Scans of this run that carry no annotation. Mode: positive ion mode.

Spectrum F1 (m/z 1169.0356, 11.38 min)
1169.034 <999>  1152.001 <18>  1004.854 <11>  912.790 <16>  897.779 <15>  895.768 <371>  881.762 <18>  881.738 <15>  871.763 <74>  869.754 <259>  867.731 <14>  855.734 <18>  617.553 <14>  615.530 <78>  613.518 <70>  603.529 <39>  601.517 <67>  599.497 <30>  589.513 <32>  587.505 <38>  585.486 <14>  575.498 <26>

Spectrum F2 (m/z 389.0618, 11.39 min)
389.058 <103>  371.056 <145>  195.036 <999>  152.993 <31>  134.981 <55>  116.969 <263>

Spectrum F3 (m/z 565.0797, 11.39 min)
565.074 <126>  371.054 <999>  329.004 <195>  310.989 <108>  195.037 <327>  116.972 <45>

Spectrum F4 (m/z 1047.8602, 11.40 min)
1047.858 <360>  965.844 <450>  853.843 <999>

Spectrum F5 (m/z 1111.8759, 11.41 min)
1111.882 <999>  1108.391 <35>  1051.896 <34>  1051.807 <26>  1031.769 <25>  1029.898 <25>  991.857 <204>  986.766 <25>  966.870 <33>  965.859 <25>  939.817 <24>  917.836 <32>  855.725 <31>  853.714 <23>  577.518 <50>  575.525 <19>  575.500 <47>  551.495 <59>  195.037 <611>  116.969 <39>

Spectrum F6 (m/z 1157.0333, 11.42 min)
1157.032 <999>  1140.010 <101>  885.780 <19>  883.769 <273>  859.768 <95>  857.754 <418>  855.737 <71>  605.547 <32>  603.532 <319>  601.516 <290>  577.516 <178>  575.501 <120>  573.485 <14>

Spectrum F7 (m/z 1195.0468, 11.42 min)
1195.042 <999>  1191.146 <10>  1178.023 <45>  1177.982 <10>  1150.862 <13>  1136.938 <13>  1109.968 <26>  966.869 <12>  965.856 <11>  953.536 <12>  921.794 <26>  912.828 <12>  897.832 <12>  897.781 <157>  895.773 <279>  893.767 <23>  893.734 <17>  882.892 <12>  881.883 <27>  881.742 <13>  869.759 <13>  854.851 <88>  841.420 <17>  617.545 <36>  615.527 <64>  613.539 <17>  613.515 <53>  613.494 <23>  603.541 <36>  603.509 <23>  601.536 <12>  601.513 <29>  599.499 <37>  597.473 <12>  579.519 <19>  577.517 <12>

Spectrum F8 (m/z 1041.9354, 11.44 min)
1041.947 <999>  1024.929 <77>  1017.929 <10>  1017.876 <126>  1017.832 <12>  999.746 <20>  988.772 <10>  981.777 <24>  959.466 <14>  879.734 <25>  877.719 <32>  855.717 <18>  744.683 <17>  742.662 <17>  687.632 <12>  663.623 <12>  601.491 <15>  196.038 <7>  195.034 <32>  59.064 <31>

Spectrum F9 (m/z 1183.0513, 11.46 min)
1183.049 <999>  1166.020 <83>  909.782 <43>  885.784 <135>  883.770 <397>  881.754 <100>  855.740 <13>  629.549 <20>  605.546 <55>  603.533 <261>  601.517 <239>  599.501 <39>  577.519 <13>  575.501 <20>

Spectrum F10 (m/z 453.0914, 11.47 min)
259.065 <999>  217.019 <305>

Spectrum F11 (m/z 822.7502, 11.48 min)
822.747 <999>  605.550 <37>  577.512 <200>  551.499 <138>  549.549 <32>  549.483 <522>  548.470 <19>  525.481 <19>  523.469 <133>  521.442 <25>

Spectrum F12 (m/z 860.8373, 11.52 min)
860.835 <999>  843.823 <21>  675.625 <25>  589.580 <47>  589.502 <24>  587.571 <242>  587.492 <16>  575.501 <24>  563.573 <530>  563.505 <41>  561.555 <446>  561.484 <35>  559.543 <73>

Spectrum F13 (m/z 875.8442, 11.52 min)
858.759 <187>  690.643 <60>  604.534 <148>  603.531 <90>  602.520 <971>  601.516 <421>  578.520 <754>  577.516 <398>  576.505 <999>  575.501 <532>  574.487 <35>

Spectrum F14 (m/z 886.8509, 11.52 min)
886.850 <999>  881.871 <60>  881.740 <27>  869.825 <55>  869.760 <24>  808.788 <24>  615.611 <17>  613.581 <29>  601.516 <35>  589.589 <531>  589.508 <27>  587.572 <370>  587.504 <42>  561.555 <18>

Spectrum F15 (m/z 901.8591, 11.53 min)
884.765 <242>  604.534 <524>  603.529 <281>  602.520 <999>  601.516 <472>  600.509 <64>  599.500 <31>

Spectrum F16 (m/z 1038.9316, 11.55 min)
1038.933 <999>  1035.545 <9>  1021.905 <114>  994.824 <25>  985.740 <9>  980.869 <54>  980.836 <9>  956.880 <6>  956.854 <7>  956.835 <10>  955.863 <16>  953.845 <27>  953.819 <13>  898.820 <9>  880.752 <7>  880.724 <11>  844.674 <26>  769.715 <9>  765.680 <6>  743.688 <13>  741.669 <135>  739.665 <37>  739.639 <18>  715.647 <10>  693.678 <10>  689.634 <34>  687.629 <13>  653.551 <14>  625.517 <11>  605.541 <11>  603.514 <7>  601.510 <18>  599.501 <75>  577.495 <7>  571.465 <8>  195.035 <13>

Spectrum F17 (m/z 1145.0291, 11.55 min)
1145.034 <999>  1128.007 <38>  980.864 <79>  950.852 <61>  888.795 <13>  871.769 <308>  857.755 <33>  853.757 <16>  847.765 <21>  845.750 <59>  843.735 <31>  615.531 <141>  605.544 <32>  603.531 <34>  601.514 <36>  591.529 <54>  589.513 <87>  587.497 <27>  579.534 <12>  577.517 <156>  575.498 <51>  551.499 <21>

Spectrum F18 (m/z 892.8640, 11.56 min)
892.860 <810>  875.838 <143>  621.617 <39>  619.599 <732>  605.548 <70>  593.584 <999>  591.566 <234>  577.517 <148>  563.538 <60>

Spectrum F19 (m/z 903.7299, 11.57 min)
886.785 <56>  606.550 <178>  605.543 <104>  604.534 <999>  603.531 <528>  602.519 <178>  601.512 <92>

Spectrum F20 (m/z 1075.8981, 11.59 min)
1075.891 <354>  993.874 <212>  979.850 <30>  881.876 <999>  881.750 <81>

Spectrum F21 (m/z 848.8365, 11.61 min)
603.533 <62>  577.516 <236>  575.571 <186>  575.500 <999>  551.499 <324>  549.558 <219>  549.485 <262>

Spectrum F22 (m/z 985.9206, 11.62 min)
985.920 <999>  925.785 <15>  921.714 <8>  903.852 <30>  903.763 <55>  903.736 <132>  903.690 <19>  686.604 <36>  601.504 <18>  59.063 <50>

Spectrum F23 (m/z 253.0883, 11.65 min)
253.089 <101>  195.036 <999>  134.979 <57>  116.968 <679>  88.937 <38>  59.064 <351>

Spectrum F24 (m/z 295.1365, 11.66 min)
295.138 <39>  237.083 <999>  195.036 <953>  134.979 <59>  116.968 <543>

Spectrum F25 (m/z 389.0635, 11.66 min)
389.067 <71>  371.056 <211>  329.012 <31>  195.036 <999>  134.979 <60>  116.968 <308>

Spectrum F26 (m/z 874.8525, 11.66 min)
857.756 <147>  689.641 <127>  603.532 <142>  601.516 <896>  577.516 <774>  576.501 <40>  575.572 <43>  575.501 <999>  573.485 <42>

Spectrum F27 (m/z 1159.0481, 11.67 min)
1159.049 <999>  1142.019 <78>  994.878 <31>  885.785 <182>  861.786 <21>  859.769 <163>  857.754 <179>  631.566 <7>  607.565 <8>  605.547 <210>  603.530 <161>  601.516 <115>  579.532 <31>  577.517 <118>  575.500 <65>

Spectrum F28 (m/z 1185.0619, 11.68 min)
1185.065 <999>  1168.040 <70>  1163.999 <9>  911.801 <53>  887.799 <60>  885.786 <285>  883.772 <134>  857.752 <15>  631.565 <19>  629.548 <15>  605.548 <130>  603.532 <195>  601.516 <126>  577.516 <23>  575.500 <24>

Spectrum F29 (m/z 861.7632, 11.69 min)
861.765 <999>  859.007 <34>  844.876 <25>  676.641 <136>  602.524 <49>  590.516 <35>  589.515 <56>  588.537 <7>  588.514 <28>  587.505 <42>  576.508 <48>  576.480 <21>  573.473 <21>  564.534 <20>  564.506 <108>  562.524 <7>  562.485 <71>  59.064 <25>

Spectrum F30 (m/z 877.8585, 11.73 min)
860.765 <33>  606.547 <43>  604.535 <684>  603.530 <332>  580.531 <95>  579.531 <71>  578.520 <999>  577.515 <541>  576.506 <140>  575.499 <79>

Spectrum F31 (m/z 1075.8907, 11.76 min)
1075.897 <304>  993.869 <118>  881.876 <999>  881.750 <82>

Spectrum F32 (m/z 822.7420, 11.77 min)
822.747 <999>  577.550 <27>  577.515 <164>  576.509 <31>  575.648 <18>  551.505 <161>  549.480 <552>  524.474 <59>  523.495 <27>  523.463 <130>

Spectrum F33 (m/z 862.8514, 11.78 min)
862.849 <999>  677.616 <24>  591.599 <31>  589.591 <371>  589.520 <36>  575.501 <39>  565.510 <26>  563.572 <636>  563.495 <40>  561.554 <109>  535.545 <25>

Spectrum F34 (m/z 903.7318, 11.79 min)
903.730 <539>  900.849 <35>  886.779 <51>  606.549 <157>  605.539 <81>  604.534 <999>  603.529 <481>  602.518 <168>  601.522 <130>

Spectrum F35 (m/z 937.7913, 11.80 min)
937.798 <999>  877.648 <66>  864.846 <35>  855.797 <17>  855.733 <362>  653.548 <11>  615.497 <29>  59.062 <29>

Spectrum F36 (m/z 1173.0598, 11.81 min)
1173.064 <999>  1169.319 <7>  1156.072 <21>  1156.045 <16>  1156.006 <10>  1019.927 <10>  1019.896 <40>  1008.897 <67>  1008.851 <15>  982.895 <7>  905.751 <9>  899.805 <197>  885.790 <20>  881.878 <9>  875.794 <17>  873.806 <13>  873.782 <52>  873.755 <11>  872.761 <8>  871.763 <143>  857.751 <25>  853.763 <8>  619.560 <45>  617.547 <71>  615.530 <102>  607.578 <7>  605.547 <89>  603.524 <43>  601.512 <26>  591.528 <23>  589.517 <53>  579.538 <25>  577.520 <68>  575.509 <33>  547.464 <10>  339.299 <7>

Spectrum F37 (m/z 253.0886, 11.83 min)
253.090 <110>  195.036 <999>  152.991 <35>  134.978 <67>  116.968 <769>  114.953 <33>  88.938 <32>  59.063 <389>

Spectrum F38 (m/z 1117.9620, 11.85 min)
1117.955 <302>  1057.863 <59>  1035.917 <44>  923.928 <47>  923.741 <34>  881.873 <999>  881.753 <110>  844.776 <95>  843.777 <39>  820.784 <36>  818.766 <90>  817.763 <45>  816.758 <36>  237.084 <65>

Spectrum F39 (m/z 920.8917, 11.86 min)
920.888 <999>  909.897 <61>  903.862 <160>  836.812 <33>  649.647 <34>  647.624 <605>  621.613 <932>  619.598 <320>  605.545 <96>  591.566 <40>  577.514 <112>  563.542 <59>

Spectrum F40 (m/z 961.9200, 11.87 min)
961.920 <999>  944.786 <42>  879.735 <700>  688.618 <25>  662.617 <29>  59.064 <66>

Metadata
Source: Mus musculus
Genotype: db/db diabetic
Material: Sciatic Nerve
Method: positive ion mode
Health: diabetic
Data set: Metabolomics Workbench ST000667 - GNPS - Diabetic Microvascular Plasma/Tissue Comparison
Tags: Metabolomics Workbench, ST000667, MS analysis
